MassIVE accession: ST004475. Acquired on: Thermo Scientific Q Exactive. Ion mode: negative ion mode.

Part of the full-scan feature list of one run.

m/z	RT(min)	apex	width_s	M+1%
147.043	7.49	3.1e4	11	-
140.963	7.50	3.1e5	8	5
152.919	7.50	5.6e4	41	-
497.093	7.50	5.2e4	10	-
105.961	7.50	4.1e4	170	-
159.030	7.50	3.4e4	60	-
366.990	7.50	3.1e4	34	-
228.049	7.51	1.4e5	16	-
519.075	7.51	3.7e4	11	-
475.111	7.52	3.0e4	10	-
312.172	7.54	3.1e4	117	-
156.998	7.55	7.3e4	120	-
173.057	7.55	5.1e4	13	-
430.390	7.55	3.4e4	98	-
330.054	7.56	3.3e4	19	-
98.056	7.56	3.2e4	8	-
132.992	7.56	2.8e4	17	-
321.087	7.57	1.6e5	20	-
304.061	7.57	9.6e4	15	-
308.081	7.57	9.5e4	18	-
664.117	7.57	5.8e4	8	-
305.904	7.58	8.3e4	11	-
136.024	7.59	2.1e5	6	-
83.001	7.60	5.2e4	55	-
307.074	7.61	6.2e4	16	-
303.145	7.61	3.4e4	47	-
410.062	7.62	8.9e4	22	-
635.142	7.62	5.0e4	13	-
657.124	7.62	3.7e4	13	-
413.170	7.62	3.2e4	18	-
179.038	7.63	1.8e5	37	-
272.089	7.63	1.8e5	15	-
350.040	7.63	1.8e5	23	-
236.988	7.63	1.1e5	11	-
372.022	7.63	5.2e4	25	-
613.160	7.63	4.7e4	11	-
279.035	7.63	4.3e4	11	-
95.952	7.64	8.2e4	24	-
679.106	7.64	5.2e4	12	-
159.011	7.64	3.6e4	12	-
305.045	7.64	3.4e4	15	-
111.947	7.64	3.3e4	22	-
288.066	7.64	3.1e4	15	-
105.038	7.65	3.6e4	115	-
199.009	7.65	2.7e4	31	-
136.024	7.66	2.5e5	11	-
71.014	7.66	1.8e5	22	-
305.907	7.66	7.4e4	11	-
83.001	7.66	4.5e4	15	-
181.135	7.66	4.2e4	139	-
224.068	7.66	3.4e4	16	-
120.987	7.66	2.8e4	8	-
72.993	7.67	9.4e4	22	-
306.041	7.67	5.3e4	13	-
140.963	7.68	3.1e5	13	5
79.957	7.68	1.2e5	32	-
329.062	7.68	8.3e4	19	-
100.004	7.68	7.2e4	52	-
133.033	7.68	4.2e4	4	-
125.950	7.68	3.5e4	22	-
206.058	7.68	3.2e4	10	-
353.149	7.68	2.9e4	22	-
344.032	7.68	2.9e4	19	-
306.249	7.69	7.9e4	20	-
413.123	7.69	3.5e4	9	-
432.043	7.70	7.5e4	20	-
116.007	7.70	5.9e4	15	-
305.056	7.70	2.8e4	19	-
132.965	7.72	2.1e5	3	-
88.040	7.72	1.2e5	29	-
123.858	7.72	9.7e4	18	-
410.563	7.72	6.5e4	9	47
133.033	7.72	4.6e4	17	-
124.984	7.72	2.7e4	102	-
133.063	7.73	2.3e5	10	-
179.038	7.73	1.6e5	8	-
132.966	7.76	1.8e5	4	-
140.963	7.77	1.6e5	5	-
247.971	7.77	4.0e4	19	-
133.064	7.80	1.7e5	6	-
140.963	7.83	3.0e5	8	-
141.071	7.83	2.8e5	8	-
236.015	7.83	3.1e4	22	-
148.904	7.84	4.2e4	55	-
123.947	7.87	8.1e4	10	-
141.070	7.88	3.0e5	4	-
179.038	7.91	1.7e5	12	-
142.051	7.91	4.7e4	50	-
133.064	7.92	7.6e4	5	-
160.061	7.93	2.7e5	14	7
182.043	7.94	3.8e4	12	-
141.071	7.95	2.9e5	5	-
123.947	7.95	8.1e4	5	-
125.945	7.95	6.1e4	4	-
125.945	7.99	6.4e4	5	-
133.064	7.99	5.6e4	5	-
140.964	8.01	3.0e5	10	-
123.946	8.02	8.1e4	2	-
394.135	8.03	2.8e4	12	-
140.963	8.06	3.0e5	3	-
123.946	8.08	8.2e4	3	-
141.071	8.09	3.0e5	7	-
121.072	8.09	3.0e4	6	-
144.975	8.11	2.7e4	46	-
101.981	8.12	3.0e4	84	-
217.108	8.15	4.4e4	8	-
141.071	8.16	3.2e5	2	-
157.872	8.16	1.4e5	53	-
335.171	8.16	3.2e4	108	-
123.947	8.17	9.3e4	26	-
83.049	8.17	5.7e4	13	-
133.064	8.17	4.6e4	17	-
178.815	8.17	4.0e4	45	-
179.038	8.19	1.6e5	4	-
228.932	8.19	3.7e4	50	-
246.981	8.20	1.7e5	83	-
123.858	8.20	9.3e4	14	-
125.855	8.20	7.2e4	19	-
286.974	8.20	6.8e4	70	-
159.869	8.20	5.6e4	53	-
83.001	8.20	5.5e4	19	-
132.965	8.20	4.4e4	16	-
228.799	8.20	3.7e4	49	-
301.166	8.20	3.4e4	100	-
387.026	8.20	2.8e4	45	-
204.971	8.21	1.4e5	86	-
125.946	8.21	6.4e4	3	-
162.960	8.21	5.0e4	36	-
310.935	8.21	3.7e4	32	-
352.946	8.21	3.4e4	47	-
124.899	8.21	3.3e4	60	-
203.930	8.21	2.8e4	62	-
242.176	8.22	9.2e4	114	-
156.998	8.22	5.6e4	5	-
175.036	8.22	4.3e4	7	-
227.794	8.22	3.4e4	47	-
153.092	8.22	2.7e4	155	-
141.071	8.23	3.2e5	8	-
345.016	8.23	3.2e4	49	-
113.989	8.23	2.7e4	276	-
140.963	8.24	3.2e5	2	-
221.800	8.24	2.6e5	47	-
143.991	8.24	1.5e5	90	-
270.942	8.24	5.5e4	42	-
328.984	8.24	5.1e4	37	-
172.961	8.24	3.7e4	38	-
258.038	8.24	2.9e4	8	-
225.796	8.25	1.5e5	48	-
291.145	8.25	5.5e4	100	-
179.038	8.26	1.7e5	17	-
413.124	8.27	7.5e4	4	-
217.108	8.27	4.8e4	54	-
404.058	8.27	4.4e4	5	-
223.798	8.28	2.9e5	45	-
224.803	8.28	2.3e5	58	-
123.858	8.28	9.1e4	10	-
125.855	8.28	6.8e4	6	-
83.001	8.28	5.2e4	4	-
403.556	8.29	2.0e5	5	-
226.801	8.29	1.1e5	54	-
206.058	8.29	6.1e4	5	-
349.187	8.29	3.0e4	28	-
134.866	8.30	2.4e5	56	-
304.115	8.30	8.8e4	10	-
176.817	8.31	3.3e4	34	-
141.070	8.32	3.3e5	4	-
245.103	8.32	6.4e4	122	-
253.086	8.32	2.9e4	8	-
182.921	8.35	3.2e4	28	-
219.562	8.35	3.2e4	7	-
157.871	8.36	8.0e4	51	-
217.836	8.37	1.4e5	102	-
184.919	8.37	3.2e4	36	-
215.838	8.38	3.1e5	108	-
236.879	8.38	8.6e4	45	-
283.029	8.38	3.3e4	56	-
200.945	8.39	1.7e5	8	-
282.948	8.39	8.5e4	8	-
276.931	8.39	3.3e4	17	-
98.956	8.40	1.9e5	7	-
245.845	8.40	9.4e4	42	-
97.960	8.40	3.5e4	5	-
98.964	8.40	3.3e4	7	-
122.033	8.41	1.9e5	184	-
178.963	8.41	9.4e4	7	-
247.843	8.41	8.1e4	51	-
136.862	8.41	7.2e4	50	-
118.942	8.41	5.1e4	7	-
83.050	8.41	4.7e4	13	-
216.909	8.41	3.7e4	5	-
260.873	8.41	3.3e4	4	-
106.041	8.42	1.0e5	93	-
136.863	8.43	2.2e5	50	-
249.841	8.43	3.1e4	37	-
182.922	8.44	7.6e4	18	-
189.052	8.44	4.4e4	7	-
138.860	8.44	4.4e4	38	-
156.912	8.45	3.8e4	21	-
159.887	8.45	3.5e4	26	-
105.955	8.48	1.3e5	48	-
180.924	8.49	2.0e5	32	-
110.985	8.49	9.9e4	10	-
238.877	8.49	7.8e4	53	-
271.999	8.49	5.2e4	50	-
270.003	8.50	1.3e5	53	-
176.984	8.50	3.6e4	149	-
121.072	8.50	3.1e4	32	-
154.062	8.52	2.9e5	77	7
123.946	8.52	9.7e4	21	-
125.945	8.52	7.2e4	21	-
103.957	8.53	2.6e5	55	-
179.919	8.53	3.3e4	49	-
120.020	8.55	2.7e4	115	-
148.950	8.56	3.1e4	51	-
256.996	8.57	4.3e4	54	-
219.007	8.57	2.7e4	58	-
140.963	8.58	3.2e5	11	-
299.006	8.58	9.6e4	50	-
123.858	8.58	7.9e4	13	-
151.026	8.58	5.3e4	51	-
347.059	8.59	4.9e4	8	-
120.987	8.59	3.2e4	45	-
141.071	8.61	3.1e5	4	-
383.052	8.61	2.1e5	7	-
219.562	8.61	6.8e4	6	-
766.108	8.61	4.5e4	7	-
383.548	8.61	3.4e4	8	-
607.078	8.62	6.1e4	8	-
393.542	8.62	4.7e4	7	-
440.132	8.62	3.1e4	7	-
428.059	8.62	2.7e4	8	-
302.534	8.63	9.0e4	6	-
628.056	8.63	5.7e4	7	-
171.006	8.65	1.4e5	9	-
174.016	8.67	8.7e4	8	-
314.946	8.68	5.4e4	54	-
220.996	8.70	5.6e4	52	-
140.964	8.71	1.3e5	4	-
123.947	8.72	5.6e4	7	-
123.858	8.72	5.5e4	10	-
217.072	8.72	5.4e4	12	-
125.945	8.72	4.4e4	12	-
125.855	8.72	4.2e4	10	-
744.105	8.73	5.7e4	10	-
92.025	8.73	5.0e4	55	-
83.001	8.73	4.6e4	10	-
684.084	8.73	3.8e4	12	-
120.988	8.73	2.8e4	10	-
540.054	8.74	1.6e5	9	16
141.071	8.77	3.1e5	9	-
140.963	8.78	3.1e5	5	-
218.006	8.78	1.5e5	49	-
203.056	8.78	7.4e4	49	-
144.916	8.84	5.5e4	23	-
161.936	8.84	4.8e4	14	-
141.071	8.85	3.0e5	9	-
159.939	8.85	2.0e5	17	-
83.049	8.85	4.6e4	12	-
97.931	8.85	3.6e4	22	-
337.001	8.85	3.6e4	12	-
117.929	8.86	1.9e5	25	-
142.925	8.86	3.8e4	15	-
114.934	8.87	9.1e4	22	-
613.140	8.88	7.6e4	6	24
118.927	8.88	4.7e4	20	-
221.060	8.88	2.7e4	14	-
140.963	8.89	3.0e5	8	5
323.029	8.89	7.3e4	9	-
187.905	8.89	4.1e4	26	-
156.945	8.89	3.9e4	18	-
174.992	8.90	2.7e5	57	-
111.009	8.91	7.5e4	9	-
141.921	8.91	3.2e4	20	-
100.926	8.92	7.1e4	23	-
129.019	8.93	3.0e5	19	7
571.068	8.94	1.2e5	8	11
587.029	8.94	6.2e4	7	-
568.058	8.94	5.7e4	9	30
132.982	8.94	4.8e4	49	-
181.014	8.94	3.8e4	34	-
83.050	8.97	4.0e4	27	-
165.019	8.98	2.1e5	14	9
140.964	8.98	1.7e5	8	-
215.056	9.03	3.0e4	19	-
205.072	9.04	1.4e5	9	-
161.046	9.07	2.5e5	12	7
141.071	9.07	2.0e5	15	-
173.045	9.08	1.2e5	172	-
297.107	9.08	4.6e4	7	-
98.972	9.09	2.2e5	11	-
96.976	9.09	2.2e5	26	-
189.040	9.09	7.7e4	23	-
156.997	9.09	5.2e4	13	-
131.035	9.10	2.3e5	13	6
304.061	9.10	4.6e4	7	-
140.964	9.11	1.4e5	4	-
123.027	9.11	5.2e4	29	-
157.014	9.13	2.8e4	16	-
191.056	9.14	8.4e4	19	-
280.957	9.14	5.0e4	43	-
175.025	9.16	1.0e5	17	-
198.954	9.16	7.3e4	46	-
177.040	9.16	6.3e4	20	-
148.906	9.17	7.8e4	119	-
205.035	9.19	6.2e4	17	-
427.025	9.22	5.7e4	14	-
140.963	9.23	1.9e5	5	-
169.985	9.23	9.7e4	8	-
188.957	9.23	3.1e4	6	-
448.004	9.24	4.9e4	11	-
141.071	9.27	1.9e5	4	-
122.033	9.27	1.6e5	3	-
155.064	9.27	2.7e4	23	-
141.071	9.30	1.8e5	4	-
505.979	9.30	9.2e4	6	-
252.988	9.30	2.9e4	5	-
140.963	9.34	1.9e5	7	-
240.871	9.34	5.3e4	14	-
160.893	9.34	4.4e4	14	-
83.001	9.34	4.3e4	7	-
159.894	9.34	4.0e4	15	-
154.940	9.34	2.9e4	18	-
120.987	9.34	2.8e4	26	-
162.893	9.35	6.2e4	14	-
338.066	9.35	4.8e4	5	-
238.870	9.35	4.5e4	14	-
234.872	9.35	3.4e4	13	-
156.895	9.36	3.5e4	14	-
237.871	9.36	3.4e4	15	-
136.863	9.36	3.0e4	9	-
158.893	9.36	2.7e4	14	-
179.038	9.38	1.9e5	64	-
340.924	9.38	2.7e4	39	-
410.563	9.39	9.7e4	4	27
140.964	9.44	1.9e5	4	-
83.050	9.44	2.9e4	8	-
118.927	9.47	3.5e4	4	-
140.963	9.49	1.4e5	5	-
262.032	9.50	2.7e4	10	-
425.081	9.52	7.2e4	14	-
171.911	9.52	5.4e4	12	-
161.936	9.55	6.9e4	12	-
135.895	9.55	5.9e4	12	-
132.924	9.55	2.8e4	12	-
114.934	9.56	1.5e5	14	-
289.115	9.56	4.8e4	9	-
159.939	9.57	2.7e5	14	-
118.927	9.57	7.8e4	12	-
142.925	9.57	5.7e4	12	-
156.945	9.57	4.9e4	15	-
100.926	9.57	4.9e4	16	-
217.854	9.57	3.0e4	8	-
195.906	9.58	2.3e5	12	12
136.892	9.58	1.7e5	12	-
216.854	9.58	9.7e4	10	-
192.911	9.58	8.0e4	12	-
117.929	9.59	3.2e5	13	9
141.071	9.59	1.9e5	15	-
174.934	9.59	5.3e4	14	-
196.904	9.59	2.7e4	14	-
97.000	9.60	1.7e5	29	-
205.035	9.60	5.7e4	22	-
196.902	9.60	4.6e4	7	-
140.963	9.61	1.6e5	4	-
115.921	9.61	1.2e5	13	-
236.953	9.61	1.2e5	13	-
161.914	9.61	1.1e5	12	-
184.002	9.61	3.9e4	21	-
161.009	9.61	3.0e4	40	-
98.956	9.62	4.4e4	25	-
116.888	9.63	3.6e4	14	-
604.070	9.64	3.3e4	6	-
152.986	9.64	2.7e4	39	-
744.084	9.65	2.1e5	5	23
197.895	9.65	8.5e4	9	-
173.009	9.65	6.4e4	43	-
387.551	9.65	5.8e4	12	-
194.937	9.65	4.9e4	11	-
274.872	9.65	3.8e4	7	-
184.986	9.66	1.8e5	31	-
178.884	9.66	6.8e4	9	-
187.996	9.66	5.7e4	28	-
293.997	9.66	5.3e4	21	-
337.040	9.66	4.3e4	17	-
382.529	9.66	3.1e4	6	-
112.012	9.66	3.0e4	30	-
294.993	9.67	2.0e5	24	8
97.000	9.67	1.9e5	10	-
122.033	9.67	1.7e5	34	-
289.512	9.67	8.8e4	6	27
601.008	9.67	8.0e4	6	-
585.047	9.67	7.4e4	5	-
78.981	9.67	7.1e4	13	-
323.028	9.67	5.2e4	7	-
194.030	9.67	5.0e4	27	-
80.963	9.67	4.3e4	47	-
194.901	9.67	3.6e4	7	-
698.986	9.67	2.9e4	7	-
292.020	9.67	2.8e4	7	-
113.025	9.69	1.4e5	13	-
